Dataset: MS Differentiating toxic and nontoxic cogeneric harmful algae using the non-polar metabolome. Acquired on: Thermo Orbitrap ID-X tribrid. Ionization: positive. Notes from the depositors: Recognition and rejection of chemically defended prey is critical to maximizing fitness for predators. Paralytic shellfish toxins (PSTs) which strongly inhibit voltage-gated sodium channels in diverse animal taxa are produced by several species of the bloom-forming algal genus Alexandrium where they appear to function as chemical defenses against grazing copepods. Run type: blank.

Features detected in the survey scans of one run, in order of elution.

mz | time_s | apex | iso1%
1263.338 | 436 | 1.2e5 | 87
847.853 | 437 | 3.2e5 | 76
1753.493 | 437 | 1.5e5 | 128
1752.492 | 437 | 8.2e4 | -
1648.427 | 437 | 8.0e4 | 124
628.375 | 437 | 5.4e4 | -
1027.293 | 438 | 5.7e4 | 75
1143.368 | 439 | 3.0e5 | 84
1317.380 | 439 | 3.9e5 | -
1142.368 | 439 | 2.6e5 | -
1346.431 | 439 | 1.6e5 | 99
1588.460 | 439 | 1.1e5 | 81
1261.329 | 439 | 6.3e4 | -
1318.380 | 440 | 5.3e5 | 98
1304.384 | 440 | 1.2e5 | -
1298.283 | 440 | 1.2e5 | 92
1329.379 | 440 | 1.1e5 | 118
1297.282 | 440 | 8.4e4 | -
589.517 | 440 | 5.3e4 | -
1334.415 | 440 | 6.3e4 | 77
1282.309 | 441 | 7.5e4 | 126
848.770 | 442 | 5.9e4 | -
794.723 | 442 | 5.7e4 | -
876.801 | 442 | 5.6e4 | -
1826.511 | 442 | 8.6e4 | 155
1064.303 | 443 | 6.4e4 | 118
1339.355 | 443 | 6.2e4 | 56
1722.445 | 444 | 6.0e4 | 158
875.884 | 444 | 1.4e5 | 69
661.574 | 444 | 1.4e5 | 45
656.619 | 444 | 1.3e5 | 56
1662.479 | 445 | 5.5e4 | 136
675.590 | 445 | 6.5e4 | 41
790.838 | 445 | 5.2e4 | -
1217.387 | 446 | 3.9e5 | 94
1391.398 | 446 | 3.8e5 | -
1216.386 | 446 | 3.1e5 | -
1356.327 | 446 | 1.2e5 | 105
1420.450 | 447 | 1.7e5 | 118
1404.399 | 447 | 1.3e5 | 89
